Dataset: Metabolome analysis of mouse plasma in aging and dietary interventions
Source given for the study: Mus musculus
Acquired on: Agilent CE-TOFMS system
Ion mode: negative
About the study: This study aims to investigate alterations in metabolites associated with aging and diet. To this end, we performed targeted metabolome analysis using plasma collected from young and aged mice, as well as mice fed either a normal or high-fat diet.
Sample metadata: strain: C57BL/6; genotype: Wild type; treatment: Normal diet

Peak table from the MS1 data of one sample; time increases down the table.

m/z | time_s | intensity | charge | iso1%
60.166 | 311 | 6.6e3 | - | -
120.599 | 311 | 3.5e3 | - | -
118.248 | 311 | 2.0e3 | - | -
118.907 | 311 | 1.5e3 | - | -
118.868 | 312 | 1.5e3 | - | -
134.043 | 313 | 2.9e3 | - | -
60.944 | 313 | 2.5e3 | - | -
61.582 | 313 | 1.6e3 | - | -
194.988 | 313 | 3.2e3 | - | -
61.089 | 313 | 3.1e3 | - | -
121.855 | 313 | 1.4e3 | - | -
60.599 | 314 | 3.5e3 | - | -
120.638 | 314 | 3.3e3 | - | -
58.829 | 315 | 4.0e3 | - | -
92.313 | 315 | 3.4e3 | - | -
118.748 | 315 | 1.8e3 | - | -
58.937 | 316 | 4.6e3 | - | -
62.032 | 316 | 2.4e3 | - | -
134.047 | 316 | 2.3e3 | - | -
121.297 | 318 | 2.1e3 | - | -
121.393 | 318 | 1.9e3 | - | -
60.595 | 319 | 3.6e3 | - | -
294.981 | 319 | 2.1e3 | - | -
94.991 | 319 | 1.6e3 | - | -
344.983 | 319 | 1.5e3 | - | -
120.631 | 320 | 3.3e3 | - | -
60.948 | 320 | 2.5e3 | - | -
92.290 | 321 | 3.8e3 | - | -
118.545 | 321 | 1.9e3 | - | -
118.932 | 321 | 1.8e3 | - | -
121.816 | 321 | 1.3e3 | - | -
58.838 | 322 | 4.1e3 | - | -
58.668 | 322 | 3.9e3 | - | -
118.109 | 322 | 2.1e3 | - | -
73.030 | 322 | 1.4e3 | - | -
92.195 | 323 | 4.6e3 | - | -
92.223 | 323 | 4.3e3 | - | -
60.835 | 323 | 2.8e3 | - | -
60.545 | 323 | 3.8e3 | - | -
118.830 | 323 | 1.6e3 | - | -
62.084 | 323 | 1.3e3 | - | -
92.340 | 325 | 3.5e3 | - | -
60.608 | 325 | 3.4e3 | - | -
118.261 | 325 | 1.9e3 | - | -
120.172 | 326 | 7.1e3 | - | -
120.637 | 327 | 3.4e3 | - | -
60.409 | 327 | 4.6e3 | - | -
61.121 | 327 | 2.8e3 | - | -
120.766 | 327 | 2.8e3 | - | -
294.987 | 327 | 2.4e3 | - | -
344.976 | 327 | 1.5e3 | - | -
118.223 | 329 | 1.9e3 | - | -
118.292 | 329 | 1.9e3 | - | -
118.697 | 329 | 1.7e3 | - | -
96.973 | 329 | 1.5e3 | - | -
60.699 | 330 | 3.2e3 | - | -
61.239 | 330 | 2.2e3 | - | -
92.424 | 331 | 2.5e3 | - | -
94.991 | 333 | 1.6e3 | - | -
58.864 | 334 | 4.3e3 | - | -
60.166 | 335 | 6.9e3 | - | -
194.988 | 335 | 3.4e3 | - | -
92.341 | 335 | 3.1e3 | - | -
62.027 | 335 | 2.4e3 | - | -
121.329 | 335 | 2.0e3 | - | -
72.995 | 335 | 1.5e3 | - | -
120.574 | 336 | 3.5e3 | - | -
61.655 | 336 | 1.6e3 | - | -
92.189 | 338 | 5.0e3 | - | -
118.488 | 338 | 1.9e3 | - | -
120.172 | 339 | 7.4e3 | - | -
92.223 | 339 | 4.5e3 | - | -
59.949 | 339 | 7.4e3 | - | -
58.891 | 339 | 4.0e3 | - | -
120.491 | 340 | 4.1e3 | - | -
118.767 | 340 | 1.6e3 | - | -
64.993 | 341 | 1.3e3 | - | -
118.197 | 341 | 2.0e3 | - | -
61.764 | 341 | 1.7e3 | - | -
61.527 | 342 | 1.7e3 | - | -
60.491 | 343 | 4.2e3 | - | -
60.590 | 343 | 3.6e3 | - | -
121.175 | 344 | 2.5e3 | - | -
61.910 | 344 | 1.3e3 | - | -
121.675 | 345 | 1.5e3 | - | -
59.895 | 345 | 8.2e3 | - | -
119.980 | 345 | 6.3e3 | - | -
60.681 | 346 | 3.3e3 | - | -
61.472 | 346 | 1.8e3 | - | -
119.878 | 347 | 7.6e3 | - | -
120.574 | 347 | 3.6e3 | - | -
60.608 | 347 | 3.5e3 | - | -
61.089 | 347 | 3.2e3 | - | -
120.708 | 347 | 3.2e3 | - | -
61.696 | 347 | 1.7e3 | - | -
118.894 | 347 | 1.6e3 | - | -
58.659 | 348 | 4.0e3 | - | -
120.766 | 348 | 2.8e3 | - | -
92.654 | 348 | 1.5e3 | - | -
118.400 | 349 | 2.0e3 | - | -
134.047 | 349 | 2.4e3 | - | -
118.926 | 349 | 1.7e3 | - | -
60.332 | 350 | 5.1e3 | - | -
94.991 | 351 | 1.5e3 | - | -
58.838 | 352 | 4.0e3 | - | -
121.142 | 352 | 2.8e3 | - | -
118.755 | 352 | 1.7e3 | - | -
118.964 | 353 | 1.6e3 | - | -
94.995 | 353 | 1.5e3 | - | -
61.536 | 354 | 1.7e3 | - | -
91.036 | 354 | 1.7e3 | - | -
92.582 | 354 | 1.7e3 | - | -
120.605 | 355 | 3.5e3 | - | -
60.436 | 355 | 4.2e3 | - | -
61.303 | 355 | 2.2e3 | - | -
118.564 | 355 | 1.6e3 | - | -
121.842 | 355 | 1.4e3 | - | -
92.313 | 356 | 3.3e3 | - | -
66.002 | 356 | 1.4e3 | - | -
58.508 | 357 | 2.3e3 | - | -
77.999 | 358 | 4.5e3 | - | -
60.894 | 358 | 2.6e3 | - | -
60.953 | 359 | 2.4e3 | - | -
92.223 | 359 | 4.5e3 | - | -
121.310 | 360 | 2.1e3 | - | -
120.172 | 361 | 7.0e3 | - | -
124.035 | 361 | 2.7e3 | - | -
92.402 | 361 | 2.6e3 | - | -
94.991 | 361 | 1.9e3 | - | -
152.063 | 362 | 2.3e3 | - | -
118.197 | 362 | 2.1e3 | - | -
65.997 | 362 | 1.3e3 | - | -
120.651 | 363 | 3.2e3 | - | -
120.983 | 363 | 2.4e3 | - | -
118.159 | 363 | 2.0e3 | - | -
118.596 | 363 | 1.9e3 | - | -
61.764 | 363 | 1.4e3 | - | -
120.753 | 363 | 3.1e3 | - | -
194.988 | 364 | 3.2e3 | - | -
118.926 | 364 | 1.7e3 | - | -
92.626 | 364 | 1.5e3 | - | -
60.296 | 365 | 5.5e3 | - | -
106.021 | 365 | 2.0e3 | - | -
60.166 | 366 | 7.0e3 | - | -
91.037 | 367 | 1.6e3 | - | -
120.727 | 368 | 3.1e3 | - | -
123.989 | 368 | 1.6e3 | - | -
72.996 | 369 | 1.6e3 | - | -
119.974 | 369 | 6.6e3 | - | -
120.484 | 369 | 4.0e3 | - | -
60.649 | 370 | 3.4e3 | - | -
118.691 | 370 | 1.7e3 | - | -
60.464 | 371 | 4.1e3 | - | -
61.499 | 371 | 1.7e3 | - | -
61.358 | 371 | 2.0e3 | - | -
120.676 | 372 | 3.2e3 | - | -
61.208 | 372 | 2.1e3 | - | -
61.445 | 372 | 1.8e3 | - | -
60.541 | 373 | 3.9e3 | - | -
58.748 | 373 | 4.3e3 | - | -
61.664 | 373 | 1.7e3 | - | -
121.174 | 374 | 2.5e3 | - | -
118.153 | 374 | 1.9e3 | - | -
682.025 | 374 | 1.6e3 | - | -
121.752 | 374 | 1.4e3 | - | -
119.961 | 375 | 6.6e3 | - | -
60.396 | 375 | 4.8e3 | - | -
61.449 | 375 | 1.9e3 | - | -
58.704 | 376 | 4.1e3 | - | -
117.958 | 376 | 1.5e3 | - | -
58.873 | 377 | 4.0e3 | - | -
61.682 | 377 | 1.7e3 | - | -
61.144 | 378 | 2.6e3 | - | -
344.976 | 378 | 1.8e3 | - | -
118.678 | 378 | 1.7e3 | - | -
121.868 | 378 | 1.4e3 | - | -
121.226 | 379 | 2.4e3 | - | -
58.775 | 380 | 4.1e3 | - | -
118.248 | 380 | 2.0e3 | - | -
61.837 | 380 | 1.5e3 | - | -
106.024 | 381 | 2.1e3 | - | -
118.273 | 381 | 2.1e3 | - | -
118.507 | 381 | 1.8e3 | - | -
61.540 | 381 | 1.7e3 | - | -
118.780 | 381 | 1.6e3 | - | -
60.400 | 381 | 4.5e3 | - | -
121.611 | 381 | 1.7e3 | - | -
77.022 | 381 | 1.3e3 | - | -
120.306 | 382 | 5.0e3 | - | -
60.608 | 382 | 3.7e3 | - | -
120.747 | 382 | 2.9e3 | - | -
61.870 | 382 | 1.4e3 | - | -
58.475 | 383 | 2.0e3 | - | -
58.971 | 385 | 4.4e3 | - | -
120.184 | 385 | 6.9e3 | - | -
61.226 | 385 | 2.3e3 | - | -
61.700 | 385 | 1.6e3 | - | -
682.029 | 385 | 1.4e3 | - | -
118.926 | 386 | 1.8e3 | - | -
121.598 | 387 | 1.6e3 | - | -
